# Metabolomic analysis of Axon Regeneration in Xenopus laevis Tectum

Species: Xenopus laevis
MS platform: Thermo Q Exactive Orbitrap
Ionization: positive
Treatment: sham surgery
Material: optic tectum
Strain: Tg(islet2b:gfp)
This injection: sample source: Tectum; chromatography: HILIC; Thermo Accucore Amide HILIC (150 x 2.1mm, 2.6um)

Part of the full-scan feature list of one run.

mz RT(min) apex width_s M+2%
312.2891 1.25 1.1e6 4 -
460.2684 1.25 1.1e6 4 -
139.1228 1.25 1.0e6 4 -
116.1071 1.25 1.0e6 4 -
488.3571 1.25 1.0e6 4 -
432.2372 1.25 1.0e6 4 -
212.1489 1.25 1.0e6 4 -
610.3706 1.25 1.0e6 4 26
90.9771 1.25 9.8e5 4 -
409.1827 1.25 9.7e5 4 -
100.1124 1.25 9.5e5 4 -
430.2428 1.25 9.5e5 4 -
631.2999 1.25 9.5e5 4 38
587.2736 1.25 9.4e5 4 37
102.0553 1.25 9.3e5 4 -
641.3652 1.25 9.3e5 4 -
132.0031 1.25 9.2e5 4 -
566.3444 1.25 9.1e5 4 33
432.2795 1.25 9.0e5 4 -
270.2787 1.25 9.0e5 4 -
277.1136 1.25 9.0e5 4 -
349.1826 1.25 8.9e5 4 -
398.2407 1.25 8.7e5 4 -
509.2868 1.25 8.7e5 4 -
141.1384 1.25 8.7e5 4 -
348.3254 1.25 8.5e5 4 -
125.1074 1.25 8.4e5 4 -
675.3261 1.25 8.3e5 4 36
522.3184 1.25 8.2e5 4 24
119.1180 1.25 8.1e5 4 -
654.3968 1.25 8.1e5 4 30
220.0899 1.25 8.1e5 4 -
132.1018 1.25 7.9e5 4 -
462.3487 1.25 7.9e5 4 25
482.4042 1.25 7.9e5 4 -
81.9884 1.25 7.7e5 4 -
273.1667 1.25 7.6e5 4 -
493.3126 1.25 7.5e5 4 -
664.4616 1.25 7.3e5 4 -
121.9745 1.25 7.2e5 4 -
476.3056 1.25 7.1e5 4 -
526.4304 1.25 7.1e5 4 -
195.1225 1.25 7.0e5 4 -
102.1280 1.25 6.9e5 4 -
242.2838 1.25 6.9e5 4 -
155.1443 1.25 6.9e5 4 -
313.3206 1.25 6.8e5 4 -
543.2476 1.25 6.8e5 4 -
453.2087 1.25 6.6e5 4 -
537.3388 1.25 6.6e5 4 -
368.3516 1.25 6.5e5 4 -
685.3914 1.25 6.4e5 4 -
698.4224 1.25 6.1e5 4 37
114.1108 1.25 6.0e5 4 -
498.3990 1.25 6.0e5 4 -
444.3309 1.25 6.0e5 4 -
338.2601 1.25 6.0e5 4 -
101.1077 1.25 6.0e5 4 -
340.3204 1.25 5.9e5 4 -
366.2914 1.25 5.9e5 4 -
208.1177 1.25 5.8e5 4 -
299.1208 1.25 5.8e5 4 -
570.4566 1.25 5.7e5 4 -
487.3596 1.25 5.7e5 4 -
173.1071 1.25 5.7e5 4 -
399.2498 1.25 5.7e5 4 -
268.2113 1.25 5.5e5 4 -
520.3319 1.25 5.4e5 4 -
393.2086 1.25 5.4e5 4 -
478.2920 1.25 5.4e5 4 33
330.3149 1.25 5.3e5 5 -
285.3276 1.25 5.3e5 7 -
449.2865 1.25 5.3e5 4 -
527.2737 1.25 5.3e5 4 36
438.3781 1.25 5.3e5 4 -
479.3582 1.25 5.3e5 4 -
146.9802 1.25 5.3e5 5 -
302.2837 1.25 5.2e5 5 -
69.0454 1.25 5.1e5 5 -
581.3650 1.25 5.1e5 4 -
91.0545 1.25 5.1e5 5 -
680.4792 1.25 5.1e5 4 -
477.3426 1.25 5.0e5 4 -
454.3729 1.25 5.0e5 4 -
414.2144 1.25 4.9e5 4 -
719.3518 1.25 4.9e5 4 -
708.4878 1.25 4.9e5 4 -
547.3597 1.25 4.8e5 6 -
571.2998 1.25 4.8e5 4 -
468.3886 1.25 4.8e5 4 -
410.3468 1.25 4.8e5 4 -
179.0635 1.25 4.8e5 4 -
659.5819 1.25 4.8e5 4 -
299.3055 1.25 4.7e5 4 -
443.3335 1.25 4.7e5 4 -
160.1330 1.25 4.7e5 5 -
512.4147 1.25 4.7e5 4 -
465.2603 1.25 4.6e5 4 -
453.1665 1.25 4.6e5 4 -
271.2740 1.25 4.5e5 4 -
